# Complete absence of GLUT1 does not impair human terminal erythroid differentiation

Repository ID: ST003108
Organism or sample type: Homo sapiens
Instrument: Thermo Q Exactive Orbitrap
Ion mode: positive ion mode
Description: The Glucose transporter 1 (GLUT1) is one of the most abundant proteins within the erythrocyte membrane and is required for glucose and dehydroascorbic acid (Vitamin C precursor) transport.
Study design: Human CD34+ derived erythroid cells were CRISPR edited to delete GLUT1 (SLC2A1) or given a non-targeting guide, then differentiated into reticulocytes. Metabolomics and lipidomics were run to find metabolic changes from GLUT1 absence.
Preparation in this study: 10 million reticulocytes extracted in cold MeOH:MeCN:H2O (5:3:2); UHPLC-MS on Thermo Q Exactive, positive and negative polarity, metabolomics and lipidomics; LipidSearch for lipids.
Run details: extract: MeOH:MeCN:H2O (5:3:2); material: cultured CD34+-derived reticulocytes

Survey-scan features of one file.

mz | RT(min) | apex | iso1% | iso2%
131.930 | 0.81 | 2.3e5 | - | -
129.018 | 0.81 | 2.0e5 | - | -
306.093 | 0.81 | 1.9e5 | - | -
470.143 | 0.81 | 1.9e5 | 20 | -
320.090 | 0.81 | 1.7e5 | - | -
410.122 | 0.81 | 1.7e5 | - | -
210.061 | 0.81 | 1.6e5 | - | -
223.063 | 0.81 | 1.5e5 | - | -
172.977 | 0.81 | 1.3e5 | - | -
139.002 | 0.81 | 1.2e5 | - | -
172.956 | 0.81 | 1.1e5 | - | -
291.082 | 0.81 | 1.0e5 | - | -
330.058 | 0.81 | 8.9e4 | - | -
171.026 | 0.81 | 7.2e4 | - | -
199.075 | 0.81 | 7.2e4 | - | -
446.083 | 0.81 | 7.1e4 | - | -
147.029 | 0.81 | 6.9e4 | - | -
263.088 | 0.81 | 6.3e4 | - | -
216.019 | 0.81 | 6.0e4 | - | -
131.034 | 0.81 | 5.6e4 | - | -
256.080 | 0.81 | 5.1e4 | - | -
329.038 | 0.81 | 4.8e4 | - | -
352.117 | 0.81 | 4.7e4 | - | -
277.032 | 0.81 | 4.2e4 | - | -
248.149 | 0.81 | 4.1e4 | - | -
358.047 | 0.81 | 3.4e4 | - | -
238.071 | 0.81 | 3.2e4 | - | -
158.045 | 0.81 | 3.1e4 | - | -
629.159 | 0.81 | 3.1e4 | - | -
122.984 | 0.81 | 2.4e4 | - | -
462.057 | 0.81 | 2.4e4 | - | -
174.991 | 0.81 | 2.3e4 | - | -
275.095 | 0.81 | 2.3e4 | - | -
492.125 | 0.81 | 2.2e4 | - | -
128.071 | 0.81 | 2.2e4 | - | -
110.072 | 0.81 | 2.1e4 | - | -
172.992 | 0.81 | 2.0e4 | - | -
142.967 | 0.81 | 2.0e4 | - | -
652.051 | 0.81 | 1.9e4 | - | -
350.057 | 0.81 | 1.7e4 | - | -
111.092 | 0.81 | 1.6e4 | - | -
276.109 | 0.81 | 1.6e4 | - | -
313.064 | 0.82 | 8.8e4 | - | -
111.008 | 0.82 | 8.1e4 | - | -
149.940 | 0.82 | 5.9e4 | - | -
157.013 | 0.82 | 4.8e4 | - | -
150.979 | 0.82 | 3.9e4 | - | -
262.128 | 0.82 | 2.4e4 | - | -
144.982 | 0.82 | 2.0e4 | - | -
394.128 | 0.82 | 1.9e4 | - | -
113.035 | 0.82 | 1.8e4 | - | -
113.024 | 0.82 | 1.6e4 | - | -
140.082 | 0.83 | 2.3e5 | - | -
182.081 | 0.83 | 2.0e5 | 12 | -
175.024 | 0.83 | 1.2e5 | - | -
99.056 | 0.83 | 1.1e5 | - | -
100.040 | 0.83 | 1.1e5 | - | -
193.034 | 0.83 | 9.8e4 | - | -
362.029 | 0.83 | 8.9e4 | - | -
288.118 | 0.83 | 7.3e4 | - | -
168.013 | 0.83 | 6.3e4 | - | -
71.061 | 0.83 | 4.7e4 | - | -
85.089 | 0.83 | 3.5e4 | - | -
100.064 | 0.83 | 2.9e4 | - | -
411.125 | 0.83 | 2.8e4 | - | -
147.044 | 0.83 | 2.8e4 | - | -
91.505 | 0.83 | 2.7e4 | - | -
87.056 | 0.83 | 2.2e4 | - | -
122.071 | 0.83 | 2.1e4 | - | -
703.083 | 0.83 | 1.9e4 | - | -
117.066 | 0.83 | 1.9e4 | - | -
604.139 | 0.83 | 1.7e4 | - | -
383.017 | 0.83 | 1.6e4 | - | -
126.987 | 0.83 | 1.5e4 | - | -
349.117 | 0.84 | 9.5e4 | - | -
144.997 | 0.84 | 4.7e4 | - | -
464.018 | 0.84 | 3.0e4 | - | -
269.160 | 0.84 | 2.8e4 | - | -
151.937 | 0.84 | 2.5e4 | - | -
287.979 | 0.84 | 2.2e4 | - | -
154.982 | 0.84 | 2.2e4 | - | -
263.083 | 0.84 | 1.8e4 | - | -
93.602 | 0.84 | 1.8e4 | - | -
423.042 | 0.84 | 1.7e4 | - | -
134.081 | 0.84 | 1.1e4 | - | -
185.042 | 0.85 | 3.1e4 | - | -
170.096 | 0.86 | 1.9e4 | - | -
136.076 | 0.86 | 9.0e4 | - | -
336.104 | 0.86 | 3.0e4 | - | -
113.108 | 0.86 | 2.9e4 | - | -
114.055 | 0.86 | 2.4e4 | - | -
364.117 | 0.86 | 2.3e4 | - | -
268.104 | 0.86 | 2.0e4 | - | -
108.081 | 0.86 | 1.4e4 | - | -
165.055 | 0.87 | 8.3e4 | - | -
123.044 | 0.87 | 5.9e4 | - | -
213.123 | 0.87 | 4.1e4 | - | -
345.893 | 0.87 | 1.8e4 | - | -
188.092 | 0.87 | 1.8e4 | - | -
150.055 | 0.87 | 1.7e4 | - | -
103.039 | 0.87 | 1.6e4 | - | -
112.087 | 0.88 | 1.4e5 | - | -
598.131 | 0.88 | 7.0e4 | 29 | -
148.097 | 0.88 | 5.8e4 | - | -
411.972 | 0.88 | 5.6e4 | - | -
583.160 | 0.88 | 5.0e4 | - | -
687.109 | 0.88 | 4.9e4 | - | -
142.111 | 0.88 | 4.6e4 | - | -
188.501 | 0.88 | 3.2e4 | - | -
213.058 | 0.88 | 2.5e4 | - | -
88.510 | 0.88 | 2.5e4 | - | -
146.081 | 0.88 | 2.4e4 | - | -
189.052 | 0.88 | 2.4e4 | - | -
377.996 | 0.88 | 1.9e4 | - | -
112.972 | 0.88 | 1.9e4 | - | -
78.999 | 0.88 | 1.9e4 | - | -
242.982 | 0.88 | 1.9e4 | - | -
225.060 | 0.88 | 1.8e4 | - | -
185.153 | 0.88 | 1.8e4 | - | -
97.102 | 0.88 | 1.5e4 | - | -
117.055 | 0.88 | 1.5e4 | - | -
97.065 | 0.88 | 1.5e4 | - | -
416.999 | 0.88 | 1.5e4 | - | -
139.075 | 0.88 | 1.4e4 | - | -
742.194 | 0.88 | 1.2e4 | - | -
149.023 | 0.88 | 1.8e5 | - | -
388.114 | 0.88 | 1.2e5 | - | -
371.101 | 0.88 | 1.1e5 | 32 | 19
90.508 | 0.88 | 6.5e4 | - | -
297.082 | 0.88 | 6.4e4 | - | -
401.060 | 0.88 | 6.1e4 | - | -
404.088 | 0.88 | 5.1e4 | - | -
356.076 | 0.88 | 5.0e4 | - | -
73.029 | 0.88 | 5.0e4 | - | -
130.982 | 0.88 | 4.9e4 | - | -
166.050 | 0.88 | 4.9e4 | - | -
681.101 | 0.88 | 4.3e4 | - | -
216.159 | 0.88 | 3.0e4 | - | -
176.038 | 0.88 | 2.6e4 | - | -
413.969 | 0.88 | 2.0e4 | - | -
381.116 | 0.88 | 1.6e4 | - | -
153.998 | 0.89 | 9.0e4 | - | -
375.996 | 0.89 | 5.9e4 | - | -
660.172 | 0.89 | 4.7e4 | - | -
138.018 | 0.89 | 4.5e4 | - | -
222.039 | 0.89 | 4.1e4 | - | -
170.081 | 0.89 | 2.0e4 | - | -
152.034 | 0.89 | 2.0e4 | - | -
96.045 | 0.89 | 1.6e4 | - | -
410.964 | 0.89 | 1.5e4 | - | -
194.045 | 0.90 | 2.8e5 | 10 | -
582.157 | 0.90 | 2.4e5 | - | -
212.055 | 0.90 | 2.0e5 | - | -
240.050 | 0.90 | 1.0e5 | - | -
429.040 | 0.90 | 4.6e4 | - | -
180.515 | 0.90 | 3.7e4 | - | -
156.029 | 0.90 | 3.3e4 | - | -
99.014 | 0.90 | 2.9e4 | - | -
339.103 | 0.90 | 2.8e4 | - | -
349.036 | 0.90 | 2.8e4 | - | -
201.029 | 0.90 | 2.6e4 | - | -
101.024 | 0.90 | 2.5e4 | - | -
420.993 | 0.90 | 2.2e4 | - | -
174.040 | 0.90 | 2.1e4 | - | -
436.342 | 0.90 | 2.1e4 | - | -
697.064 | 0.90 | 2.1e4 | - | -
158.081 | 0.90 | 2.0e4 | - | -
205.086 | 0.90 | 1.8e4 | - | -
200.201 | 0.90 | 1.7e4 | - | -
238.927 | 0.90 | 1.3e4 | - | -
189.521 | 0.90 | 5.6e4 | - | -
197.507 | 0.90 | 5.1e4 | - | -
209.015 | 0.90 | 4.6e4 | - | -
268.045 | 0.90 | 3.3e4 | - | -
237.091 | 0.90 | 2.4e4 | - | -
87.009 | 0.90 | 1.4e4 | - | -
193.930 | 0.91 | 7.4e4 | - | -
275.106 | 0.91 | 7.1e4 | - | -
176.034 | 0.91 | 5.0e4 | - | -
181.532 | 0.91 | 2.6e4 | - | -
453.171 | 0.91 | 2.5e4 | - | -
167.143 | 0.91 | 2.1e4 | - | -
220.064 | 0.91 | 1.9e4 | - | -
610.183 | 0.91 | 1.8e4 | - | -
122.060 | 0.91 | 1.6e4 | - | -
215.912 | 0.91 | 1.5e4 | - | -
177.958 | 0.91 | 1.5e4 | - | -
172.060 | 0.91 | 1.4e4 | - | -
410.158 | 0.91 | 1.3e4 | - | -
380.112 | 0.92 | 1.1e5 | - | -
188.115 | 0.92 | 4.7e4 | - | -
392.040 | 0.92 | 3.8e4 | - | -
374.988 | 0.92 | 2.9e4 | - | -
299.061 | 0.92 | 1.5e4 | - | -
155.974 | 0.92 | 3.8e4 | - | -
237.221 | 0.92 | 1.8e4 | - | -
444.031 | 0.92 | 1.8e4 | - | -
169.086 | 0.92 | 1.5e4 | - | -
951.139 | 0.92 | 1.4e4 | - | -
298.081 | 0.92 | 1.4e4 | - | -
446.120 | 0.92 | 1.3e4 | - | -
260.196 | 0.93 | 1.9e4 | - | -
124.059 | 0.93 | 1.4e4 | - | -
333.570 | 0.94 | 3.2e4 | - | -
293.174 | 0.94 | 1.8e4 | - | -
210.933 | 0.94 | 1.6e4 | - | -
145.104 | 0.94 | 1.4e4 | - | -
399.346 | 0.94 | 1.4e4 | - | -
98.061 | 0.94 | 1.6e4 | - | -
115.039 | 0.94 | 1.6e4 | - | -
129.102 | 0.94 | 1.6e4 | - | -
152.056 | 0.95 | 1.2e4 | - | -
631.073 | 0.96 | 2.1e4 | - | -
628.193 | 0.96 | 1.3e4 | - | -
111.044 | 0.96 | 1.2e4 | - | -
138.055 | 0.98 | 1.2e5 | - | -
426.991 | 0.98 | 5.3e4 | - | -
294.154 | 0.98 | 3.4e4 | - | -
99.014 | 0.98 | 2.7e4 | - | -
375.114 | 0.98 | 2.3e4 | - | -
652.052 | 0.98 | 2.1e4 | - | -
424.137 | 0.98 | 1.3e4 | - | -
384.003 | 0.98 | 1.3e4 | - | -
625.114 | 0.98 | 1.3e4 | - | -
204.086 | 0.99 | 2.7e5 | - | -
630.070 | 0.99 | 9.8e4 | - | -
186.076 | 0.99 | 7.1e4 | - | -
404.111 | 0.99 | 5.1e4 | - | -
646.043 | 0.99 | 2.4e4 | - | -
224.062 | 0.99 | 2.2e4 | - | -
237.086 | 0.99 | 2.0e4 | - | -
135.068 | 0.99 | 1.4e4 | - | -
84.064 | 0.99 | 1.4e4 | - | -
227.200 | 0.99 | 1.3e4 | - | -
100.932 | 0.99 | 1.1e4 | - | -
168.065 | 1.00 | 2.7e4 | - | -
126.055 | 1.00 | 2.5e4 | - | -
446.120 | 1.00 | 1.3e4 | - | -
88.084 | 1.00 | 4.7e4 | - | -
351.040 | 1.00 | 3.6e4 | - | -
233.113 | 1.00 | 2.3e4 | - | -
111.056 | 1.00 | 2.1e4 | - | -
741.194 | 1.00 | 2.0e4 | - | -
127.087 | 1.00 | 1.4e4 | - | -
584.088 | 1.01 | 2.8e4 | - | -
205.090 | 1.01 | 2.2e4 | - | -
360.024 | 1.01 | 2.2e4 | - | -
606.083 | 1.01 | 1.9e4 | - | -
233.092 | 1.01 | 1.8e4 | - | -
251.106 | 1.01 | 1.4e4 | - | -
410.159 | 1.01 | 1.2e4 | - | -
70.013 | 1.02 | 1.7e5 | - | -
72.045 | 1.02 | 3.8e4 | - | -
151.112 | 1.03 | 1.3e4 | - | -
82.066 | 1.03 | 1.2e4 | - | -
247.209 | 1.03 | 6.5e4 | - | -
93.037 | 1.03 | 1.8e4 | - | -
79.000 | 1.04 | 1.1e4 | - | -
168.123 | 1.05 | 1.6e4 | - | -
87.506 | 1.05 | 1.5e4 | - | -
71.086 | 1.05 | 1.2e4 | - | -
151.096 | 1.06 | 1.5e5 | - | -
116.053 | 1.06 | 1.1e5 | - | -
221.092 | 1.06 | 6.3e4 | - | -
75.027 | 1.06 | 6.1e4 | - | -
89.060 | 1.06 | 3.7e4 | - | -
262.165 | 1.06 | 2.4e4 | - | -
186.185 | 1.06 | 1.8e4 | - | -
172.097 | 1.06 | 1.6e4 | - | -
86.007 | 1.06 | 1.6e4 | - | -
232.980 | 1.06 | 1.5e4 | - | -
145.035 | 1.06 | 1.4e4 | - | -
211.940 | 1.06 | 1.4e4 | - | -
595.135 | 1.06 | 1.3e4 | - | -
116.977 | 1.06 | 1.1e4 | - | -
213.159 | 1.06 | 8.6e3 | - | -
173.078 | 1.07 | 2.7e5 | 6 | 9
405.009 | 1.07 | 1.3e5 | 11 | -
203.081 | 1.07 | 5.3e4 | - | -
279.159 | 1.07 | 5.2e4 | - | -
162.058 | 1.07 | 2.6e4 | - | -
196.154 | 1.07 | 2.2e4 | - | -
200.091 | 1.07 | 1.9e4 | - | -
121.966 | 1.07 | 1.3e4 | - | -
130.123 | 1.07 | 1.3e4 | - | -
123.041 | 1.07 | 1.1e4 | - | -
199.169 | 1.07 | 1.1e4 | - | -
210.112 | 1.07 | 1.1e4 | - | -
150.055 | 1.07 | 1.0e4 | - | -
204.027 | 1.07 | 1.0e4 | - | -
667.175 | 1.07 | 1.0e4 | - | -
149.953 | 1.07 | 1.0e4 | - | -
138.995 | 1.07 | 8.9e3 | - | -
184.144 | 1.07 | 9.2e3 | - | -
352.117 | 1.08 | 1.3e4 | - | -
109.065 | 1.08 | 1.1e4 | - | -
162.076 | 1.08 | 1.0e4 | - | -
99.014 | 1.09 | 3.8e4 | - | -
290.134 | 1.09 | 2.0e4 | - | -
217.066 | 1.09 | 9.3e3 | - | -
204.226 | 1.09 | 9.2e3 | - | -
122.071 | 1.10 | 3.7e4 | - | -
197.103 | 1.10 | 1.6e4 | - | -
137.082 | 1.10 | 1.3e4 | - | -
87.005 | 1.11 | 2.3e5 | - | -
85.077 | 1.11 | 1.4e5 | - | -
179.093 | 1.11 | 5.7e4 | - | -
98.072 | 1.11 | 5.6e4 | - | -
84.056 | 1.11 | 4.8e4 | - | -
87.092 | 1.11 | 4.0e4 | - | -
124.087 | 1.11 | 3.5e4 | - | -
111.092 | 1.11 | 2.9e4 | - | -
126.103 | 1.11 | 2.5e4 | - | -
110.072 | 1.11 | 1.6e4 | - | -
109.076 | 1.11 | 1.5e4 | - | -
115.050 | 1.11 | 1.2e4 | - | -
119.082 | 1.11 | 1.1e4 | - | -
71.061 | 1.12 | 4.8e4 | - | -
100.064 | 1.12 | 4.0e4 | - | -
97.040 | 1.12 | 1.2e4 | - | -
100.040 | 1.12 | 1.4e5 | - | -
85.040 | 1.12 | 2.9e4 | - | -
117.066 | 1.12 | 2.8e4 | - | -
72.069 | 1.12 | 2.8e4 | - | -
589.044 | 1.12 | 1.8e4 | - | -
662.007 | 1.12 | 1.6e4 | - | -
96.056 | 1.12 | 1.4e4 | - | -
107.050 | 1.12 | 1.2e4 | - | -
68.050 | 1.12 | 9.8e3 | - | -
99.056 | 1.13 | 1.3e5 | - | -
75.056 | 1.13 | 5.5e4 | - | -
131.081 | 1.13 | 4.2e4 | - | -
97.077 | 1.13 | 1.1e4 | - | -
81.045 | 1.13 | 1.0e4 | - | -
154.942 | 1.13 | 9.0e3 | - | -
118.050 | 1.14 | 2.4e4 | - | -
103.087 | 1.14 | 1.3e4 | - | -
89.072 | 1.14 | 1.1e4 | - | -
85.085 | 1.14 | 9.8e3 | - | -
301.474 | 1.15 | 9.2e3 | - | -
142.086 | 1.15 | 9.1e3 | - | -
667.176 | 1.16 | 1.1e4 | - | -
331.284 | 1.16 | 1.0e4 | - | -
112.051 | 1.16 | 9.0e3 | - | -
138.066 | 1.17 | 1.2e4 | - | -
103.051 | 1.18 | 7.9e3 | - | -
99.014 | 1.19 | 4.7e4 | - | -
90.948 | 1.19 | 1.0e4 | - | -
593.157 | 1.20 | 9.7e3 | - | -
164.930 | 1.20 | 8.6e3 | - | -
184.097 | 1.20 | 8.0e3 | - | -
141.066 | 1.21 | 8.8e3 | - | -
197.060 | 1.21 | 8.0e3 | - | -
229.180 | 1.22 | 8.1e3 | - | -
83.086 | 1.24 | 8.6e4 | - | -
446.120 | 1.24 | 1.3e4 | - | -
118.069 | 1.24 | 1.1e4 | - | -
206.067 | 1.24 | 1.1e4 | - | -
157.974 | 1.24 | 9.6e3 | - | -
299.079 | 1.24 | 9.2e3 | - | -
280.960 | 1.24 | 8.8e3 | - | -
430.041 | 1.24 | 8.6e3 | - | -
400.114 | 1.24 | 8.3e3 | - | -
447.116 | 1.24 | 7.6e3 | - | -
99.014 | 1.24 | 3.8e4 | - | -
161.096 | 1.24 | 1.1e4 | - | -
86.506 | 1.25 | 9.3e3 | - | -
200.079 | 1.26 | 1.0e4 | - | -
175.024 | 1.26 | 8.7e3 | - | -
103.076 | 1.27 | 2.2e4 | - | -
247.128 | 1.27 | 1.5e4 | - | -
280.162 | 1.27 | 9.9e3 | - | -
331.284 | 1.27 | 9.7e3 | - | -
74.069 | 1.27 | 7.9e3 | - | -
322.992 | 1.28 | 1.8e5 | - | -
378.132 | 1.28 | 1.2e5 | 16 | -
243.026 | 1.28 | 4.8e4 | - | -
137.964 | 1.28 | 2.4e4 | - | -
190.993 | 1.28 | 1.7e4 | - | -
126.972 | 1.29 | 6.1e4 | - | -
122.019 | 1.29 | 2.3e4 | - | -
96.515 | 1.29 | 1.7e4 | - | -
142.959 | 1.29 | 1.5e4 | - | -
102.100 | 1.29 | 1.2e4 | - | -
207.985 | 1.29 | 1.1e4 | - | -
186.112 | 1.29 | 1.1e4 | - | -
198.001 | 1.29 | 1.1e4 | - | -
230.964 | 1.29 | 1.0e4 | - | -
301.474 | 1.29 | 1.0e4 | - | -
106.992 | 1.30 | 4.6e4 | - | -
435.949 | 1.30 | 7.6e3 | - | -
362.985 | 1.31 | 5.3e4 | - | -
128.107 | 1.31 | 1.3e4 | - | -
207.005 | 1.31 | 9.7e3 | - | -
508.188 | 1.31 | 8.4e3 | - | -
153.127 | 1.31 | 1.8e4 | - | -
137.132 | 1.31 | 1.3e4 | - | -
759.221 | 1.31 | 1.2e4 | - | -
156.042 | 1.31 | 1.2e4 | - | -
241.216 | 1.31 | 1.1e4 | - | -
